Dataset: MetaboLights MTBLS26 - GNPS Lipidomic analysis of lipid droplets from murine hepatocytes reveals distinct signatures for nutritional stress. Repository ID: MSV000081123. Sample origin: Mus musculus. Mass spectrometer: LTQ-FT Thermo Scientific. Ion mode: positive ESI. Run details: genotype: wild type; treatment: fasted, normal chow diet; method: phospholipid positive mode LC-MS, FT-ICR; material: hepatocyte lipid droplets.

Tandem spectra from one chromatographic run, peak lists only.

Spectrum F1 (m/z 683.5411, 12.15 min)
{171.1995,2; 185.0908,3; 199.2085,3; 201.2430,3; 223.1264,2; 265.2330,10; 267.2824,14; 283.2432,4; 285.2358,8; 323.3327,2; 351.2657,2; 362.2443,4; 364.2273,75; 366.3585,6; 383.3705,6; 407.3416,3; 409.2760,8; 410.2677,3; 569.4453,5; 648.3759,91; 648.9202,2; 665.2287,3; 666.4204,100}

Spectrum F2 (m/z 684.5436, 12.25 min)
{267.0894,10; 341.0298,51; 352.0514,2; 355.0437,19; 358.6791,2; 365.3646,6; 385.4560,3; 408.2155,4; 411.4113,4; 428.9829,100; 460.4088,2; 551.6873,3; 567.6882,3; 649.5361,29; 667.4541,28}

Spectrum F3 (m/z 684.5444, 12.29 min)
{267.2462,6; 341.0519,30; 355.1523,12; 364.4409,12; 365.3136,2; 370.9229,4; 408.0425,2; 429.0681,100; 523.5024,2; 590.1294,2; 649.4111,9; 667.4433,33}

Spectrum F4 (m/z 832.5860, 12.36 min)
{504.3097,9; 522.3608,11; 531.3994,3; 550.2173,14; 648.5444,4; 733.7480,2; 745.2947,4; 771.3318,8; 772.3580,100; 773.4235,12; 785.0826,3}

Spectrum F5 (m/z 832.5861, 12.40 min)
{504.4592,4; 522.3075,9; 550.2208,17; 601.6023,2; 647.5875,6; 648.6353,3; 649.3845,5; 771.2844,11; 772.3948,100; 773.4266,23; 814.4262,5}

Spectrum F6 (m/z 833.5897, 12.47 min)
{185.0898,13; 282.1277,10; 342.0462,8; 355.3716,12; 367.2225,13; 504.3637,20; 505.3648,26; 521.9742,30; 522.4874,23; 523.1342,7; 523.6459,34; 531.3203,11; 535.5862,9; 550.2894,100; 551.0731,22; 578.4999,10; 647.6765,9; 648.5455,3; 650.7416,20; 773.4759,74; 774.5109,70; 787.4363,20}

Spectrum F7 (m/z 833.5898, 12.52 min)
{295.2352,10; 354.7270,22; 504.2421,65; 505.5432,13; 522.0828,81; 522.5964,100; 523.4991,46; 550.2946,82; 551.0113,18; 551.5726,30; 552.3262,13; 568.1232,53; 568.8284,23; 569.3692,15; 650.7354,19; 681.8182,4; 772.5117,47; 773.4017,60; 774.3004,88}

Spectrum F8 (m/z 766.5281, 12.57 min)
{623.4314,11; 624.4148,100; 625.4603,55; 707.3297,7}

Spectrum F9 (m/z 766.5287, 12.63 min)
{623.4354,11; 624.4105,100; 625.4251,69; 707.3483,4}

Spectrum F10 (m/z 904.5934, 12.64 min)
{478.2685,2; 575.5253,3; 576.3633,5; 578.5661,3; 601.4763,7; 602.5545,28; 603.4918,54; 604.4742,100; 605.4464,9; 606.4537,16; 630.5209,8; 648.2667,4; 825.5021,2; 844.5784,7; 868.8119,3; 886.7265,43}

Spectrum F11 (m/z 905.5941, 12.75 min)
{287.0482,3; 575.6876,4; 577.6388,6; 603.5596,37; 604.4980,38; 605.5706,100; 607.4943,3; 623.5423,5; 625.4064,3; 631.6217,17; 703.4117,3; 845.6041,10; 862.3181,3; 869.5881,6; 887.6627,17}

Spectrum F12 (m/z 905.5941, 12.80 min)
{478.2866,12; 481.7201,11; 549.2269,5; 577.6364,2; 603.4443,45; 604.5184,94; 605.5747,100; 606.7192,8; 623.6364,4; 624.3588,11; 627.3161,8; 630.6238,6; 631.7291,12; 804.4603,11; 845.4573,13; 846.1659,22; 887.9194,10}

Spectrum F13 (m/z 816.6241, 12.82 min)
{395.2727,2; 443.4546,3; 517.4576,10; 519.3318,16; 545.9091,2; 575.6362,8; 599.6364,3; 674.8630,7; 675.6263,100; 687.7769,6; 753.6322,12; 757.4766,71; 763.8182,2; 770.4893,7; 798.6913,6; 799.5331,29}

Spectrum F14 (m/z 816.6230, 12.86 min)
{241.2727,3; 479.5055,5; 499.6739,5; 519.3000,17; 521.5114,5; 539.5851,5; 545.6364,2; 575.4617,11; 588.5345,9; 598.3211,5; 599.4080,5; 626.6721,6; 642.1407,9; 664.5498,8; 668.8595,7; 675.4763,100; 687.9091,3; 757.3256,35; 758.3726,9; 784.2167,5; 799.5911,21; 804.4546,2}

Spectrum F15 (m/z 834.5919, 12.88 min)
{208.0000,4; 373.2704,18; 440.7273,3; 441.4027,13; 486.8182,3; 506.4611,19; 522.2873,21; 552.2748,100; 569.6556,23; 570.4989,8; 649.1451,42; 649.7162,14; 689.3232,15; 690.6892,10; 775.5901,10; 791.6560,28}

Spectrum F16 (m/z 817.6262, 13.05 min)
{550.5857,19; 627.4967,11; 675.5593,46; 676.5885,100; 720.7273,5; 744.0909,6; 758.1705,36; 799.8594,18; 801.0000,6}

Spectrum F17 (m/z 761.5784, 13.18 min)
{184.0349,100; 185.0275,33; 186.0449,25; 187.1292,2}

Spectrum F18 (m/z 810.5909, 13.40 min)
{184.0825,100; 185.0981,21; 186.0802,19; 506.2275,3; 528.3394,3; 553.3343,2}

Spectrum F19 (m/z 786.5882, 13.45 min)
{184.1684,100; 185.1226,31; 186.1055,13; 523.5085,4; 645.6945,4; 663.8282,2; 742.9225,2; 743.4301,30}

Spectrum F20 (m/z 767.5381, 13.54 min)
{339.4118,8; 493.3419,2; 624.4843,2; 625.2079,12; 626.2892,100; 626.8698,11}

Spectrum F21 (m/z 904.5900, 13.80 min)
{569.4087,3; 576.5346,7; 601.8077,12; 602.5481,6; 603.4883,40; 604.4931,100; 605.5974,15; 621.4037,3; 629.5049,3; 648.4099,3; 836.6462,9; 858.3104,3; 868.8666,3; 885.6766,3; 886.5873,14}

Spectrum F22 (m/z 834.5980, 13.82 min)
{186.0546,2; 198.1690,4; 208.0762,19; 341.2936,9; 367.1334,2; 377.9154,9; 448.4406,13; 495.9922,15; 496.5196,12; 506.2513,91; 522.3548,34; 524.0673,15; 524.6213,18; 525.4989,11; 526.4717,13; 535.5094,9; 550.2714,98; 552.1694,16; 560.5934,4; 562.5307,5; 563.7355,3; 568.2827,29; 588.1195,5; 627.4066,29; 649.4781,100; 650.8940,7; 667.5911,4; 692.6828,3; 736.4823,73; 747.4193,90; 774.3315,98; 775.1266,2; 775.6320,24; 782.0550,2; 815.6378,12}

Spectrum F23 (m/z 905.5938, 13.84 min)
{313.2727,3; 550.2728,3; 583.6816,6; 602.6591,25; 603.4475,12; 604.4073,62; 605.6302,100; 606.4525,21; 625.0000,3; 629.4000,7; 631.5984,27; 837.9575,6; 842.4546,3; 847.2728,3; 869.3824,15; 887.0000,4; 887.5394,23}

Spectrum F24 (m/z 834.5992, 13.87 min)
{197.8441,5; 210.0269,9; 315.2495,9; 357.0410,10; 369.1696,6; 443.0727,5; 447.1845,13; 504.3314,14; 506.3992,100; 523.8195,7; 524.5434,38; 535.5540,5; 536.7654,7; 550.4407,80; 552.4229,8; 559.4875,9; 602.7346,7; 627.4218,30; 649.4860,70; 650.5009,23; 651.5351,22; 667.1965,2; 729.5121,10; 736.5562,21; 745.5546,8; 747.4606,65; 773.8133,9; 774.5991,40; 775.5489,13}

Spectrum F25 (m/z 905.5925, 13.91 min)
{577.8580,6; 603.4538,34; 604.5249,52; 605.5292,100; 606.5096,14; 607.8564,4; 621.4930,6; 623.5839,4; 631.2571,9; 648.6827,4; 758.4960,5; 803.5455,2; 845.2288,4; 869.9537,4; 887.3029,18; 888.0661,9}

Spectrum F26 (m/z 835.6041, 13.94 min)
{208.1604,36; 209.1281,21; 243.2669,12; 446.7618,10; 447.2676,8; 478.4027,8; 487.4061,8; 491.6011,12; 506.2729,87; 507.1637,51; 507.7273,4; 522.2570,6; 524.2816,100; 525.1146,35; 530.5331,13; 548.2557,5; 549.5125,17; 550.4250,69; 551.3029,62; 552.4125,5; 561.5488,12; 563.3248,9; 568.4510,28; 569.3849,8; 578.2773,10; 631.7755,11; 649.6484,12; 650.5230,90; 651.7099,25; 652.6990,11; 668.5019,5; 737.5429,13; 747.1031,26; 748.4461,53; 775.5178,17; 790.3631,13}

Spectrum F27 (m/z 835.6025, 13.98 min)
{207.8374,35; 312.2118,7; 341.3225,2; 395.0120,6; 451.5155,4; 467.2627,4; 502.3694,4; 504.1146,4; 506.5431,9; 507.2259,10; 522.1908,9; 524.3795,64; 525.4196,43; 527.3506,4; 550.3043,100; 551.2363,54; 561.3314,11; 567.9138,10; 568.4534,9; 569.1577,5; 603.7148,2; 628.2067,3; 628.7438,26; 649.5600,4; 650.3657,22; 651.8176,10; 652.5116,9; 736.8586,5; 748.4684,49; 774.3224,18; 775.0925,12; 775.5993,19; 776.3484,19; 817.3602,6}

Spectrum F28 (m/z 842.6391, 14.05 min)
{277.8182,2; 478.7779,4; 480.6819,4; 547.4114,5; 572.0909,2; 573.4082,4; 575.4633,7; 586.5150,13; 599.3853,13; 600.3636,2; 629.4017,5; 659.5663,14; 695.4546,2; 728.4911,5; 737.5901,3; 750.0000,2; 755.5998,4; 760.5482,14; 774.3040,8; 782.7650,4; 783.5127,100; 784.7765,4; 796.5870,18; 825.5991,35}

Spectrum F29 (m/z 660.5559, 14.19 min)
{277.3243,5; 312.3191,3; 337.2317,12; 461.2189,3; 490.5090,3; 491.2257,4; 499.2296,3; 532.1376,3; 534.2316,4; 541.2800,4; 597.4930,34; 615.4540,100; 624.4028,4; 643.1511,4}

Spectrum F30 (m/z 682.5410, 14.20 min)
{293.1666,9; 311.1575,14; 335.2755,3; 337.2177,100; 339.3025,3; 385.2164,11; 573.4827,3; 647.3963,13; 665.4540,61}

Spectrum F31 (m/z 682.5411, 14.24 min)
{293.2206,10; 309.2143,3; 311.1748,15; 335.2350,2; 337.2208,100; 339.3650,3; 385.2170,12; 573.4163,4; 647.3903,16; 665.4543,59}

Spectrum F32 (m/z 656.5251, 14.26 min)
{226.9653,3; 254.9615,4; 257.2180,3; 293.0770,12; 297.3202,2; 309.2176,2; 311.2662,100; 312.2322,2; 317.1696,17; 320.2222,2; 337.1802,4; 383.0443,2; 431.4738,6; 547.5520,5; 595.2259,2; 607.1890,10; 621.5184,12; 639.5150,75}

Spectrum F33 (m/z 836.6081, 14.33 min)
{258.1440,4; 293.1775,3; 341.1980,3; 373.1965,6; 443.0586,14; 448.3708,3; 486.7331,3; 487.3706,10; 506.3331,12; 507.3830,12; 508.1484,12; 508.7407,3; 509.3361,2; 524.4522,9; 525.3560,14; 526.4761,10; 536.1895,2; 539.2283,2; 550.6942,7; 551.2676,17; 552.2411,100; 554.3916,2; 569.4133,3; 570.2264,9; 651.4636,17; 652.4559,6; 748.6312,3; 768.5762,9; 776.4373,3; 777.4810,3; 793.4061,7}

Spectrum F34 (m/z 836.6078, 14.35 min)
{186.0886,6; 209.0219,7; 373.0367,27; 447.1354,2; 461.3065,3; 487.0477,19; 490.5168,3; 506.5561,16; 507.3543,13; 508.3951,19; 509.2090,10; 524.2575,16; 525.3484,34; 526.5542,6; 528.2930,4; 530.1025,3; 531.1438,5; 550.5358,11; 551.1821,26; 551.7080,13; 552.2540,100; 569.3805,4; 570.3264,6; 623.5563,3; 625.7302,3; 650.8068,4; 651.5399,14; 652.4030,9; 653.2907,4; 692.2007,3; 768.6339,6; 776.3444,10; 793.6049,33; 794.3316,3}

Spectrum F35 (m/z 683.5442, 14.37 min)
{171.1527,2; 209.0993,2; 270.2608,2; 293.2927,9; 294.1978,5; 309.1360,3; 311.1870,15; 312.2625,10; 337.2176,93; 338.1521,77; 339.3571,3; 355.3935,3; 385.3664,3; 386.2097,6; 424.4060,3; 498.3303,3; 542.2113,2; 648.4669,14; 666.4792,100}

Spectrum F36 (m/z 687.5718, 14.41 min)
{203.1385,2; 269.1593,6; 285.3025,2; 287.1890,3; 337.3134,12; 351.1493,100; 359.1671,25; 364.2649,3; 366.2453,42; 368.4101,5; 407.1763,54; 652.4244,42; 670.4436,76}

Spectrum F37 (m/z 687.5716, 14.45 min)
{203.2326,2; 267.3121,3; 269.1411,7; 285.1768,6; 287.2094,6; 337.1899,15; 351.1747,100; 359.1690,17; 364.2708,2; 366.2345,47; 368.2491,7; 383.2390,3; 385.3154,2; 407.1771,54; 555.4404,2; 573.5566,4; 652.4304,64; 669.4150,5; 670.4867,93}

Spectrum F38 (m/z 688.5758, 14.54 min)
{337.3492,18; 338.2810,17; 351.1436,94; 352.2721,100; 357.2606,2; 359.2250,40; 360.1731,26; 407.1676,48; 408.1948,59; 660.5015,3}

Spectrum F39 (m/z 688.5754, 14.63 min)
{338.3710,12; 351.1852,77; 352.1503,100; 359.3788,21; 360.3541,13; 386.2710,8; 407.2829,29; 408.2362,70; 444.0410,2}

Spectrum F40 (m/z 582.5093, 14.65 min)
{131.0909,7; 154.9467,12; 255.2241,10; 285.2290,79; 311.1722,21; 337.1388,12; 339.1818,5; 498.5964,23; 547.5276,100; 564.7594,77; 565.3489,22}
